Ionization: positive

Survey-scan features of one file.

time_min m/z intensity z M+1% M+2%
2.88 539.777 1.3e4 2 53 -
2.88 360.523 1.2e4 3 44 -
2.88 549.234 9.9e3 3 91 -
2.88 398.699 9.2e3 - - -
2.88 531.792 9.1e3 2 74 -
2.89 452.278 9.8e3 - - -
2.89 398.945 6.7e3 - - -
2.89 442.897 5.3e3 - - -
2.89 663.345 5.2e3 1 53 -
2.90 502.516 4.7e3 - - -
2.90 462.745 5.3e3 - - -
2.91 503.301 1.0e4 1 33 -
2.91 445.260 9.4e3 2 31 -
2.91 553.330 8.5e3 2 49 -
2.91 445.009 8.3e3 2 65 -
2.91 423.258 9.9e3 2 35 -
2.91 541.262 5.8e3 - - -
2.91 236.995 5.6e3 - - -
2.92 494.275 8.7e3 2 51 -
2.92 750.869 7.2e3 2 79 -
2.92 329.855 7.0e3 - - -
2.92 583.544 5.5e3 2 84 -
2.92 477.923 7.6e3 3 92 -
2.92 612.510 5.5e3 - - -
2.93 572.815 3.2e4 2 53 -
2.93 471.262 2.1e4 2 30 -
2.93 583.799 1.7e4 2 51 -
2.93 591.788 1.3e4 - - -
2.93 456.212 1.2e4 2 47 -
2.93 437.239 1.2e4 - - -
2.93 627.675 7.0e3 3 102 -
2.93 304.213 6.5e3 - - -
2.93 628.334 5.2e3 - - -
2.93 643.558 4.9e3 - - -
2.93 471.006 1.7e4 2 57 -
2.93 394.861 1.6e4 3 58 -
2.93 873.462 1.1e4 - - -
2.93 304.475 7.3e3 - - -
2.93 798.927 6.8e3 2 61 -
2.93 409.204 5.6e3 2 40 -
2.93 583.290 4.7e3 - - -
2.93 545.269 4.5e3 3 98 -
2.94 528.787 2.8e4 2 68 -
2.94 541.287 1.4e4 2 53 -
2.94 389.199 8.5e3 - - -
2.94 515.952 5.6e3 - - -
2.94 474.977 5.1e3 - - -
2.94 591.275 5.0e3 - - -
2.94 661.314 4.9e3 - - -
2.94 610.848 2.7e4 2 64 -
2.94 218.151 5.9e3 - - -
2.94 591.281 5.2e3 - - -
2.95 514.802 2.0e4 2 69 -
2.95 345.898 9.5e3 - - -
2.95 618.827 8.8e3 - - -
2.95 621.833 8.1e3 2 69 -
2.95 346.149 7.7e3 - - -
2.95 619.319 7.3e3 - - -
2.95 661.323 5.4e3 - - -
2.95 442.540 4.5e3 - - -
2.95 671.810 2.4e4 2 74 -
2.95 433.969 1.4e4 - - -
2.95 412.878 1.2e4 3 72 -
2.95 460.858 1.2e4 3 84 -
2.95 563.279 1.1e4 - - -
2.95 441.266 7.6e3 2 67 -
2.95 578.288 6.9e3 3 92 -
2.95 690.787 5.9e3 - - -
2.95 434.718 4.8e3 - - -
2.96 112.977 1.5e4 - - -
2.96 571.323 1.3e4 2 54 -
2.96 236.999 6.5e3 - - -
2.96 290.945 6.2e3 - - -
2.96 231.907 6.3e3 - - -
2.97 255.942 1.4e4 - - -
2.97 218.148 5.4e3 - - -
2.97 606.844 1.2e4 2 68 -
2.97 381.847 7.8e3 3 72 -
2.97 585.286 5.0e3 - - -
2.97 625.644 4.7e3 - - -
2.98 464.555 1.0e4 3 80 -
2.98 547.331 7.9e3 - - -
2.98 498.267 7.0e3 - - -
2.98 524.268 5.5e3 - - -
2.98 498.022 1.1e4 - - -
2.98 497.774 9.6e3 - - -
2.98 624.949 7.8e3 3 61 -
2.98 526.575 6.5e3 3 107 -
2.99 459.982 2.3e4 - - -
2.99 405.524 1.6e4 3 61 -
2.99 468.966 1.5e4 - - -
2.99 468.716 1.3e4 2 67 -
2.99 917.448 7.9e3 2 89 -
2.99 624.623 7.7e3 - - -
2.99 648.338 6.5e3 2 69 -
2.99 663.351 4.7e3 - - -
3.00 141.957 1.0e4 - - -
3.00 304.153 4.6e3 - - -
3.00 664.668 1.5e4 3 109 -
3.00 654.866 1.1e4 - - -
3.00 436.915 9.3e3 - - -
3.00 455.723 4.9e3 2 56 -
3.01 524.785 7.6e3 - - -
3.01 576.808 6.3e3 2 68 -
3.02 198.938 2.0e4 - - -
3.02 188.917 1.5e4 - - -
3.02 120.079 1.2e4 - - -
3.02 318.877 1.0e4 - - -
3.02 259.989 7.9e3 - - -
3.02 280.092 7.1e3 - - -
3.02 255.945 1.5e4 - - -
3.02 765.384 1.4e4 2 81 -
3.02 541.288 1.2e4 2 58 -
3.02 589.109 5.3e3 - - -
3.02 185.022 5.0e3 - - -
3.02 333.828 5.0e3 - - -
3.02 169.044 4.6e3 - - -
3.03 784.358 7.0e3 2 68 -
3.04 553.950 3.2e4 3 98 -
3.04 613.340 2.5e4 1 27 -
3.04 830.415 1.0e4 2 88 -
3.04 566.597 6.8e3 - - -
3.04 425.452 6.3e3 - - -
3.04 425.199 6.1e3 2 70 -
3.04 390.550 4.9e3 - - -
3.04 591.352 4.7e3 - - -
3.04 547.769 9.4e3 2 90 -
3.04 257.975 5.3e3 - - -
3.05 643.322 7.0e3 3 85 -
3.05 665.349 6.2e3 1 39 -
3.05 400.195 5.0e3 - - -
3.05 457.012 5.2e3 2 39 -
3.06 520.266 2.3e4 3 74 -
3.06 524.939 6.2e3 3 103 -
3.06 779.899 5.5e3 2 85 -
3.06 126.989 5.0e3 - - -
3.07 609.805 6.2e3 2 71 -
3.08 505.765 2.4e4 2 51 -
3.08 721.345 1.9e4 2 86 -
3.08 558.278 1.3e4 3 78 -
3.08 493.883 1.2e4 3 76 -
3.08 370.665 1.0e4 - - -
3.08 588.871 9.6e3 2 59 -
3.08 817.930 9.5e3 2 90 -
3.08 662.808 8.2e3 1 38 -
3.08 370.919 7.2e3 - - -
3.08 828.919 5.3e3 2 71 -
3.08 740.317 4.8e3 - - -
3.08 443.770 4.7e3 - - -
3.08 350.165 4.6e3 - - -
3.08 556.987 1.7e4 3 94 -
3.08 491.939 6.8e3 3 56 -
3.08 218.151 6.0e3 - - -
3.08 627.989 5.6e3 3 82 -
3.08 836.899 5.0e3 2 98 -
3.08 627.644 4.6e3 - - -
3.09 491.255 9.8e3 3 89 -
3.09 427.735 5.4e3 - - -
3.09 595.316 5.4e3 2 53 -
3.09 792.432 5.3e3 2 73 -
3.09 652.411 3.1e4 1 25 -
3.09 657.366 1.5e4 - - -
3.09 486.286 5.7e3 2 55 -
3.09 658.355 5.1e3 - - -
3.10 466.767 6.3e3 - - -
3.10 290.945 5.2e3 - - -
3.10 443.009 1.1e4 - - -
3.10 442.759 1.1e4 2 64 -
3.10 726.835 8.4e3 2 73 -
3.10 423.569 4.8e3 - - -
3.10 590.004 4.6e3 - - -
3.11 590.819 2.6e4 2 54 -
3.11 255.945 1.3e4 - - -
3.11 651.325 3.1e4 3 93 -
3.11 548.055 2.6e4 - - -
3.11 547.800 2.1e4 2 85 -
3.11 243.206 1.7e4 - - -
3.11 548.557 8.2e3 - - -
3.11 498.230 7.5e3 - - -
3.11 730.063 7.4e3 3 145 -
3.11 663.970 6.9e3 3 95 -
3.11 498.485 6.1e3 - - -
3.11 218.974 4.7e3 - - -
3.12 327.155 1.1e4 - - -
3.12 236.995 6.5e3 - - -
3.12 481.752 6.2e3 2 66 -
3.12 326.825 2.5e4 3 55 -
3.12 489.733 2.1e4 2 51 -
3.12 680.358 1.4e4 1 35 -
3.12 940.512 1.3e4 1 57 -
3.12 470.983 7.7e3 - - -
3.12 737.656 6.3e3 3 104 -
3.12 614.344 5.2e3 - - -
3.12 185.114 4.5e3 - - -
3.13 675.631 9.0e3 3 98 -
3.13 556.654 7.7e3 - - -
3.13 935.992 4.8e3 - - -
3.13 912.500 9.0e3 - - -
3.13 492.247 5.9e3 - - -
3.13 317.488 5.7e3 3 51 -
3.13 218.148 5.5e3 - - -
3.13 467.744 4.5e3 2 63 -
3.14 475.725 7.8e3 2 64 -
3.14 848.953 5.3e3 1 50 -
3.14 696.436 1.5e4 1 30 -
3.14 273.166 1.4e4 1 12 -
3.14 545.253 1.1e4 2 33 -
3.14 545.009 9.3e3 2 74 -
3.14 701.390 7.9e3 - - -
3.14 126.989 5.8e3 - - -
3.14 348.721 4.7e3 - - -
3.14 726.330 4.5e3 3 103 -
3.15 573.303 4.8e3 - - -
3.15 658.929 1.2e4 3 103 -
3.15 217.107 8.7e3 - - -
3.15 239.969 7.5e3 - - -
3.16 239.088 2.9e4 1 10 -
3.16 229.139 2.0e4 - - -
3.16 968.913 1.1e4 2 85 -
3.16 394.197 5.0e3 - - -
3.16 717.365 4.9e3 - - -
3.16 173.080 4.8e3 - - -
3.16 594.822 4.6e3 2 55 -
3.17 610.719 8.1e3 - - -
3.17 610.518 7.1e3 - - -
3.17 416.729 4.7e3 2 44 -
3.17 610.920 4.5e3 - - -
3.17 241.102 1.6e4 - - -
3.17 610.313 5.6e3 1 31 -
3.17 569.278 5.6e3 3 87 -
3.18 241.105 1.6e4 - - -
3.19 521.808 1.1e4 2 68 -
3.19 612.881 9.5e3 1 24 -
3.19 581.321 1.1e4 2 65 -
3.19 740.460 6.9e3 1 38 -
3.19 745.408 4.9e3 - - -
3.20 255.942 1.3e4 - - -
3.20 691.032 6.4e3 - - -
3.20 690.713 6.0e3 - - -
3.20 126.994 4.8e3 - - -
3.21 626.860 1.2e4 - - -
3.21 503.534 6.6e3 - - -
3.21 912.432 5.3e3 2 106 -
3.21 188.068 4.8e3 - - -
3.21 430.244 1.2e4 - - -
3.21 548.794 9.3e3 2 65 -
3.21 503.790 7.7e3 2 32 -
3.21 682.852 5.0e3 - - -
3.22 619.344 1.0e4 1 37 -
3.23 767.759 5.9e3 3 108 -
3.23 218.151 5.8e3 - - -
3.23 526.951 4.5e3 3 92 -
3.23 576.321 2.2e4 - - -
3.23 689.900 1.9e4 2 78 -
3.23 576.074 1.6e4 2 93 -
3.23 791.427 1.4e4 1 20 -
3.23 633.541 9.7e3 - - -
3.23 791.932 6.2e3 - - -
3.23 633.746 5.7e3 - - -
3.23 561.300 4.9e3 - - -
3.24 431.712 2.4e4 2 56 -
3.24 791.175 7.8e3 2 143 -
3.24 576.820 7.3e3 - - -
3.24 633.142 7.0e3 1 29 -
3.24 709.875 5.5e3 2 52 -
3.24 560.978 4.5e3 - - -
3.24 671.840 7.2e3 2 91 -
3.25 645.342 6.5e3 2 64 -
3.25 645.592 5.5e3 - - -
3.25 610.353 4.7e3 2 106 -
3.25 580.309 9.9e3 2 53 -
3.25 652.810 7.1e3 2 42 -
3.26 563.812 1.2e4 2 75 -
3.26 660.291 1.1e4 2 63 -
3.26 644.326 8.1e3 2 62 -
3.26 663.305 6.0e3 - - -
3.26 259.199 2.4e4 - - -
3.26 440.533 9.7e3 3 65 -
3.26 422.559 7.7e3 3 71 -
3.27 733.394 6.2e3 - - -
3.27 718.034 6.1e3 3 108 -
3.27 676.596 5.2e3 - - -
3.27 147.034 4.8e3 - - -
3.28 553.783 1.5e4 - - -
3.28 737.703 5.7e3 3 124 -
3.28 740.706 5.3e3 3 117 -
3.28 676.847 5.3e3 - - -
3.28 553.777 1.3e4 - - -
3.28 553.531 1.2e4 2 81 -
3.28 149.044 4.8e3 - - -
3.28 218.974 4.7e3 - - -
3.29 203.063 1.1e4 - - -
3.30 732.390 6.4e3 2 48 -
3.30 218.148 5.4e3 - - -
3.30 677.331 4.9e3 2 83 -
3.30 315.076 5.8e3 - - -
3.31 406.652 1.2e4 2 35 -
3.31 736.382 8.3e3 2 90 -
3.31 741.704 7.3e3 3 118 -
3.32 575.988 7.2e3 3 90 -
3.32 743.394 2.8e4 3 107 -
3.32 285.131 1.5e4 - - -
3.32 857.576 8.5e3 - - -
3.32 830.436 8.3e3 - - -
3.32 659.833 7.0e3 - - -
3.32 567.532 5.8e3 - - -
3.32 666.860 4.9e3 - - -
3.32 996.409 4.7e3 - - -
3.33 769.431 2.3e4 - - -
3.33 185.114 1.6e4 - - -
3.33 779.705 1.2e4 - - -
3.33 752.394 7.4e3 2 47 -
3.33 952.635 5.9e3 - - -
3.33 857.780 5.4e3 - - -
3.33 567.279 5.1e3 - - -
3.33 952.414 5.1e3 3 106 -
3.33 987.727 5.0e3 - - -
3.33 752.144 4.9e3 - - -
3.33 987.483 4.8e3 2 85 -
3.33 664.615 4.7e3 - - -
3.33 705.229 3.4e4 - - -
3.33 845.969 2.7e4 - - -
3.33 846.073 2.7e4 - - -
3.33 939.741 1.1e4 - - -
3.33 766.706 1.1e4 - - -
3.33 705.567 1.0e4 - - -
3.33 940.291 6.2e3 - - -
3.33 849.966 5.0e3 - - -
3.33 604.626 4.5e3 - - -
3.34 769.247 3.3e4 - - -
3.34 846.275 1.6e4 - - -
3.34 939.965 1.5e4 - - -
3.34 939.850 1.4e4 - - -
3.34 689.019 1.2e4 3 108 -
3.34 714.648 1.2e4 - - -
3.34 952.529 5.9e3 - - -
3.34 651.137 1.3e4 - - -
3.34 769.614 1.1e4 - - -
3.35 240.150 2.3e4 1 14 -
3.35 846.171 2.2e4 - - -
3.35 672.354 4.8e3 1 41 -
3.35 940.310 6.7e3 - - -
3.36 678.852 1.4e4 2 83 -
3.36 940.186 1.1e4 - - -
3.36 370.508 7.9e3 - - -
3.36 490.275 5.9e3 2 51 -
3.36 846.469 5.4e3 - - -
3.36 555.256 4.7e3 - - -
3.36 846.571 4.7e3 - - -
3.36 594.295 8.0e3 1 28 -
3.36 940.415 4.9e3 - - -
3.37 639.029 1.3e4 3 100 -
3.37 594.549 1.2e4 2 38 -
3.37 639.690 7.0e3 - - -
3.37 927.439 5.3e3 - - -
3.37 942.402 4.6e3 - - -
3.37 594.800 1.1e4 - - -
3.37 792.061 5.0e3 3 112 -
3.38 126.994 4.9e3 - - -
3.38 614.829 6.7e3 2 69 -
3.38 218.151 5.7e3 - - -
3.38 494.778 5.1e3 2 55 -
3.39 604.283 6.1e3 - - -
3.39 664.364 5.1e3 - - -
3.39 755.148 1.3e4 - - -
3.39 922.508 1.2e4 - - -
3.39 830.666 1.2e4 - - -
3.39 922.731 8.7e3 - - -
3.39 692.219 8.0e3 - - -
3.39 830.845 6.7e3 - - -
3.39 692.051 5.7e3 - - -
3.41 754.964 1.4e4 - - -
3.41 655.343 1.2e4 1 48 -
3.41 922.843 6.2e3 - - -
3.41 473.273 1.2e4 2 52 -
3.42 991.320 9.5e3 - - -
3.42 991.438 7.6e3 - - -
3.42 388.191 8.5e3 - - -
3.42 654.148 6.9e3 - - -
3.42 721.384 5.5e3 - - -
3.43 203.063 1.6e4 1 13 -
3.43 701.343 5.1e3 3 100 -
3.43 525.796 6.6e3 2 58 -
3.44 637.868 1.9e4 1 33 -
3.44 555.970 8.2e3 3 80 -
3.44 991.062 5.1e3 - - -
3.44 707.954 5.3e3 3 132 -
3.44 760.581 5.1e3 - - -
3.45 290.941 5.4e3 - - -
3.46 638.014 1.2e4 - - -
3.46 638.685 6.6e3 - - -
3.46 691.362 6.2e3 3 99 -
3.47 573.278 5.8e3 2 54 -
3.47 600.517 4.6e3 - - -
3.48 304.246 1.1e4 1 17 -
3.48 199.187 5.1e3 - - -
3.49 825.052 6.6e3 - - -
3.49 824.855 5.4e3 - - -
3.49 218.974 5.1e3 - - -
3.49 687.714 9.0e3 3 63 -
